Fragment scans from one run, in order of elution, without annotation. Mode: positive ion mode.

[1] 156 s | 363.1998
128.977:13 144.810:15 192.956:78 195.141:21 199.136:16 213.083:15 215.080:98 226.908:42 243.260:17 247.278:18 251.154:14 261.108:21 263.198:15 269.135:13 275.049:23 276.975:17 281.081:89 289.127:18 299.047:14 303.121:65 305.123:34 309.143:13 317.288:17 319.136:25 327.262:50 331.171:46 345.171:100 354.376:22

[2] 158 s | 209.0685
105.124:4 115.855:4 118.076:4 127.941:3 128.954:10 189.146:3 191.090:17 192.095:12 209.069:100

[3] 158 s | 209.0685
95.090:4 103.080:14 128.914:4 132.951:6 136.090:3 148.965:3 151.066:9 163.069:4 167.009:2 176.980:5 180.924:3 190.119:6 191.067:90 192.086:100

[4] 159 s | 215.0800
65.058:22 113.123:10 127.161:26 133.059:16 151.155:5 154.164:51 159.142:46 173.155:88 187.038:78 197.112:100 200.993:15

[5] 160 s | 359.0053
122.975:10 137.039:7 181.100:8 189.092:12 193.175:7 195.021:18 199.114:11 227.203:13 240.102:9 241.018:8 246.119:9 255.102:21 267.314:18 271.131:46 276.110:47 277.117:100 282.114:20 285.078:25 289.289:7 295.265:20 299.196:70 311.316:7 312.215:9 313.151:11 327.176:14 340.297:19 341.254:25 342.202:9

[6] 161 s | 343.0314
97.025:17 123.051:7 166.144:26 169.189:4 179.058:42 180.180:6 181.049:5 183.097:6 197.163:13 197.949:9 200.999:23 203.186:15 206.977:8 211.170:6 213.011:9 225.066:10 227.044:28 245.075:19 259.111:10 261.102:100 268.007:18 269.174:71 282.227:13 300.775:19 311.242:7 313.169:38 325.278:25 326.317:51

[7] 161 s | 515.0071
104.992:34 186.995:100 268.917:3 268.998:49

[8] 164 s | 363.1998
99.046:22 105.073:9 145.066:18 184.973:14 193.056:53 199.008:14 213.084:19 215.098:44 223.029:9 227.062:15 231.038:15 233.254:12 247.088:17 264.948:7 267.006:45 275.116:10 280.917:56 289.084:17 302.904:17 305.252:13 309.186:20 317.058:15 320.705:20 327.293:47 331.013:23 345.292:100 348.967:45 350.026:19

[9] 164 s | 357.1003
93.052:4 124.018:4 125.962:4 128.954:41 144.927:19 186.912:42 193.095:100 209.081:5 215.077:9 225.051:8 234.917:10 235.997:4 254.136:3 274.910:31 295.986:4 312.083:4 314.147:7 329.015:21

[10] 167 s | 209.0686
85.096:3 89.059:8 98.957:9 103.056:21 128.933:5 133.093:4 134.951:5 139.060:19 149.042:16 150.067:5 153.070:7 162.188:6 164.994:2 167.195:16 177.116:3 191.123:100 191.976:72

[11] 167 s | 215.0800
214.090:4 214.142:10 215.016:1 215.026:1 215.036:1 215.044:1 215.056:1 215.077:100 215.125:47 215.168:1

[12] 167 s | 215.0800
83.083:6 97.118:6 125.021:5 128.160:10 137.007:13 153.114:12 169.050:27 183.173:6 184.994:3 187.221:100 197.135:6 201.189:19

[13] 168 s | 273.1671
78.930:14 81.059:7 104.049:9 108.056:10 109.026:9 110.100:10 113.062:6 123.093:6 124.098:21 142.959:30 145.026:9 147.126:32 149.058:15 171.069:38 189.203:59 191.087:65 198.096:100 201.098:23 205.148:97 215.159:79 217.208:36 220.070:9 227.113:6 232.089:26 241.063:43 245.123:47 255.263:86 258.135:28

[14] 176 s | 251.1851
99.121:4 101.108:5 116.994:100 123.048:4 135.086:15 175.026:79 193.046:24 209.089:8 215.109:3 219.091:2 233.106:39

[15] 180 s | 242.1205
106.031:17 108.917:4 110.999:5 111.923:4 124.074:11 136.090:15 140.023:4 144.079:5 155.137:5 156.907:10 162.109:4 167.077:14 169.169:4 177.833:9 181.106:7 181.979:50 183.123:20 185.906:5 192.877:4 196.090:21 200.132:10 205.012:7 206.192:12 210.152:20 214.139:19 223.244:4 224.190:100 225.154:57

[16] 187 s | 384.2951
324.188:3 366.249:11 367.239:100

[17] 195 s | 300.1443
93.019:3 99.092:5 106.106:5 111.076:6 141.935:2 144.171:6 167.091:3 168.093:10 171.985:16 180.857:6 215.017:4 221.181:2 237.044:4 241.305:27 254.314:13 256.241:5 257.317:12 258.253:6 264.220:10 265.188:6 268.068:20 270.290:2 272.317:5 282.274:65 283.174:100 285.259:4 292.015:4

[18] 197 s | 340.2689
85.057:18 88.009:5 95.095:7 105.094:3 112.103:3 119.062:5 123.121:5 135.095:4 137.111:8 144.134:2 147.130:5 157.075:5 161.090:30 179.151:26 196.236:4 209.148:5 211.152:2 254.133:3 262.247:2 267.245:3 279.246:4 280.322:6 281.209:22 298.226:3 309.259:3 322.330:30 323.259:100

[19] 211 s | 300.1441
110.104:17 116.047:8 123.024:26 133.136:8 141.120:6 156.106:12 168.089:19 172.104:5 179.069:5 200.045:6 214.069:7 221.034:6 232.100:6 236.234:5 240.277:5 241.040:12 244.249:6 247.050:6 254.270:34 256.151:16 257.204:6 258.292:5 264.181:6 266.198:10 268.274:5 272.212:12 282.159:96 283.105:100

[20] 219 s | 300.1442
94.067:5 97.121:5 106.013:6 113.866:8 123.053:4 128.136:3 131.826:5 141.932:4 155.005:7 168.167:7 170.787:6 192.247:5 193.137:8 208.110:6 212.206:6 215.227:7 237.182:19 241.052:10 254.240:37 256.192:4 256.991:10 258.270:12 259.087:6 268.161:11 272.182:4 282.224:83 283.085:100 293.927:8

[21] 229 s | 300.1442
110.932:5 118.020:3 129.015:4 144.863:3 154.195:4 159.967:11 165.055:9 166.188:3 167.821:10 169.957:5 186.221:5 194.152:7 203.181:6 205.972:4 212.132:6 233.237:6 240.084:9 254.248:30 255.153:4 256.787:10 258.149:11 264.204:3 265.175:15 268.119:4 269.307:13 272.131:8 282.280:57 283.210:100

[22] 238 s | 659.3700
307.179:12 313.355:20 341.268:19 357.213:13 358.130:12 371.168:33 470.515:11 483.333:23 523.408:11 528.648:30 529.349:17 550.852:22 553.363:15 561.055:34 583.376:15 587.216:18 596.869:20 599.071:20 600.222:20 601.569:11 615.178:27 620.776:14 623.097:13 624.140:33 627.627:30 641.251:100 642.429:38 652.997:19

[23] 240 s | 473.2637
215.021:6 283.116:5 325.255:5 333.214:7 345.340:5 357.369:11 369.236:17 371.243:26 372.163:7 377.333:14 387.168:8 403.446:6 409.388:13 413.180:15 413.811:5 415.143:17 417.273:7 419.272:5 424.322:9 427.407:13 428.442:5 429.300:5 431.671:12 436.818:12 437.492:27 454.449:25 455.370:100 456.303:11

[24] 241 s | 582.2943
128.996:15 154.164:18 195.040:24 212.991:16 318.951:13 422.887:16 439.128:53 450.317:15 465.523:16 495.190:100

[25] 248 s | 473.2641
137.061:6 192.979:6 216.011:15 241.109:7 269.063:7 284.859:16 315.109:7 325.193:8 337.190:15 341.087:7 343.040:12 353.167:8 357.024:10 358.912:9 371.132:30 372.168:10 374.935:8 385.170:21 388.156:7 401.260:11 413.135:12 415.222:35 417.222:9 437.175:16 439.241:7 441.283:12 442.826:13 455.202:100

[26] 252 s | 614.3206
127.016:20 162.006:5 227.068:100 227.200:13 245.092:18 324.323:5 366.985:6 401.209:72 402.281:6 453.771:10 469.446:6 515.722:13 527.216:24 533.724:21 584.592:6 596.031:9

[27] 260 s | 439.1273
164.952:3 178.988:3 194.999:57 283.097:6 313.093:100 383.018:34 409.171:2 421.333:3

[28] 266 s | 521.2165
123.006:7 147.011:6 189.152:4 265.163:4 279.241:20 327.130:6 329.307:4 345.880:5 347.368:44 349.301:5 351.197:4 365.406:4 377.336:4 385.398:5 397.204:6 401.304:6 414.270:5 461.062:5 463.142:6 473.189:4 477.087:5 478.929:4 485.328:12 489.273:5 502.507:100 503.485:89 504.425:33 512.593:7

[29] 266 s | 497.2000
127.015:7 165.031:6 179.047:5 181.026:19 182.029:7 183.030:5 195.042:53 196.045:28 197.046:20 209.058:3 228.050:3 245.094:3 246.097:3 283.109:6 284.113:7 285.115:6 313.120:13 314.123:20 315.125:20 369.183:17 370.185:35 371.188:50 384.069:3 385.070:3 439.128:9 440.131:60 441.133:100 497.196:86

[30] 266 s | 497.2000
195.062:3 369.221:3 370.205:11 371.198:6 439.248:23 440.175:100 441.105:65

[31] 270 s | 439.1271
164.968:4 179.099:2 194.993:100 259.115:2 283.088:7 313.070:92 382.991:43 409.149:2

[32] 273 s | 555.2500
457.004:3 495.101:32 496.114:100 497.108:98 537.052:7

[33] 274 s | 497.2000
127.015:9 165.031:6 179.047:7 180.050:3 181.026:17 182.029:7 183.030:4 195.042:52 196.045:25 197.046:22 209.057:4 227.046:3 246.096:3 283.109:5 284.112:7 285.115:5 313.120:14 314.123:17 315.125:17 369.182:14 370.185:32 371.188:50 384.068:4 385.073:4 439.128:9 440.132:56 441.133:100 497.196:84

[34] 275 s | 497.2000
195.031:3 369.214:3 370.188:10 371.194:7 439.181:21 440.151:100 441.101:81

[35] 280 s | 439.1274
165.066:5 195.021:100 244.959:2 259.079:4 283.208:2 297.187:2 313.181:27 383.059:34 421.312:4

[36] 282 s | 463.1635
189.021:3 245.058:3 253.153:4 274.999:25 351.020:11 407.052:100 445.179:6

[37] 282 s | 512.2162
184.003:6 296.187:2 311.091:3 327.183:4 339.145:3 372.215:2 382.459:2 413.812:5 441.251:3 449.005:3 449.775:2 451.548:3 452.220:2 455.308:3 456.167:3 468.247:4 477.251:3 494.268:30 495.198:100 503.579:2

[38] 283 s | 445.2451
183.226:3 253.171:3 269.770:3 271.217:11 285.084:6 313.259:4 319.297:4 332.979:4 341.149:8 343.331:7 347.000:8 360.112:4 382.388:9 385.202:15 386.176:4 387.221:5 389.324:5 399.283:5 401.664:5 403.011:3 409.412:12 410.298:2 413.206:5 422.296:3 427.268:64 428.096:19 429.080:100 436.756:13

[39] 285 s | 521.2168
203.229:6 223.104:8 257.225:6 264.247:25 265.237:14 279.269:22 303.127:14 329.360:11 347.276:90 355.184:7 359.342:7 371.266:9 385.276:6 401.180:6 403.241:7 421.045:5 457.355:14 461.231:11 463.146:7 467.325:13 485.462:22 489.046:9 491.495:8 502.570:100 503.493:95 504.490:13 512.836:22 513.479:6

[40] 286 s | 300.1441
84.073:4 109.083:11 154.155:8 164.995:9 168.214:18 184.075:11 193.163:4 195.223:12 199.159:4 201.197:4 210.101:10 212.905:5 214.866:5 217.197:4 218.099:5 223.993:5 237.145:5 241.177:16 244.182:6 252.295:8 254.110:7 255.020:7 272.232:10 282.268:96 283.341:100 284.273:4 285.263:4 291.188:23

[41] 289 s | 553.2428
327.331:4 423.176:2 455.047:3 479.235:2 493.110:11 495.159:100 517.168:3 535.282:18 536.256:4 544.442:4

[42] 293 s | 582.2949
132.954:50 195.042:68 222.015:86 280.925:46 287.175:47 344.713:50 417.305:56 427.400:51 439.129:100 461.445:53 480.724:92 491.308:48 495.188:76 562.544:50

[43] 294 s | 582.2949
222.109:3 342.964:4 371.178:5 402.162:3 426.284:4 446.905:4 462.444:6 463.089:5 483.103:3 484.167:9 485.015:21 489.307:3 495.121:100 497.039:8 497.972:3 509.241:4 510.534:4 519.083:4 522.312:11 524.344:6 525.279:4 537.316:3 550.369:6 555.246:3 559.749:3 564.276:22 565.132:23 573.346:3

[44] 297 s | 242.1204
101.100:10 106.012:7 107.068:3 109.136:4 125.098:6 129.147:14 132.100:3 138.966:2 140.094:8 142.140:6 149.000:5 156.108:14 164.067:12 167.990:5 182.101:88 183.201:14 184.000:10 193.889:4 198.029:2 199.251:8 200.156:21 200.993:14 206.072:21 207.233:12 223.273:22 224.196:100 225.053:56 226.283:4

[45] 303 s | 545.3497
118.105:7 223.951:12 265.130:8 267.925:7 372.336:12 397.354:17 401.293:7 403.090:8 404.289:13 423.343:25 425.269:14 446.821:13 460.107:9 474.831:8 485.045:48 486.061:16 487.083:30 487.888:39 488.753:24 495.145:38 501.158:8 507.197:14 511.349:8 513.276:21 527.210:100 528.136:59 533.915:12 539.685:8

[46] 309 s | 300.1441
70.068:4 106.115:23 111.067:3 134.127:5 137.889:3 165.069:12 168.092:3 171.191:7 176.199:20 179.159:3 200.068:4 209.135:5 212.196:16 215.199:6 217.817:7 228.253:5 241.052:10 242.128:8 244.198:29 252.927:7 254.167:4 257.082:5 258.168:4 259.273:11 264.080:3 282.271:100 283.206:98 284.223:9

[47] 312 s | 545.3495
209.098:12 267.177:9 285.045:10 323.311:9 325.397:9 339.277:11 357.162:10 363.063:12 375.167:13 401.166:11 415.197:12 419.042:18 423.402:9 447.369:18 451.145:14 460.434:26 471.287:14 483.044:16 484.999:27 487.344:17 488.187:32 498.897:10 500.776:10 509.466:9 526.313:17 527.371:100 528.372:81 536.876:24

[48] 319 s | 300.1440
112.084:3 154.061:3 164.109:3 164.865:7 168.073:24 173.117:2 176.862:3 187.967:6 215.191:5 221.111:3 223.224:3 227.138:6 236.269:4 236.979:11 239.161:5 239.953:21 241.042:17 242.133:10 242.939:3 254.142:43 255.914:23 258.106:9 264.287:19 265.210:5 272.187:9 282.327:100 283.305:60 284.119:34

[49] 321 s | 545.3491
171.069:6 244.938:20 251.124:7 344.184:8 355.164:6 362.797:14 409.309:11 413.115:6 415.176:14 419.141:51 429.330:7 452.785:6 463.464:7 472.298:7 478.426:100 485.142:19 486.079:11 487.023:17 498.664:19 503.073:15 507.670:7 509.042:8 513.249:14 518.514:7 526.119:15 527.342:60 528.273:28 536.336:8

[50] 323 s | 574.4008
104.107:32 117.125:28 133.086:75 167.158:28 184.074:100 398.406:32 440.752:29 485.201:42 493.742:95 499.253:28 533.065:38 533.535:30 568.802:32

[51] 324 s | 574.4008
303.085:5 310.309:7 384.194:6 430.398:6 458.981:9 464.450:7 473.258:6 485.226:22 489.060:12 490.234:11 493.053:6 498.278:6 507.426:23 508.104:6 511.385:10 513.288:8 514.310:11 515.190:8 516.277:6 517.202:11 537.458:6 539.161:7 542.362:14 555.556:11 556.415:47 557.271:100 557.990:9 565.346:10

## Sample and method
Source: Homo sapiens
Mass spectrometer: LTQ Velos ETD
Clinical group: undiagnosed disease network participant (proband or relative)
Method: LC-MS/MS lipidomics, positive mode
Material: blood plasma
Title: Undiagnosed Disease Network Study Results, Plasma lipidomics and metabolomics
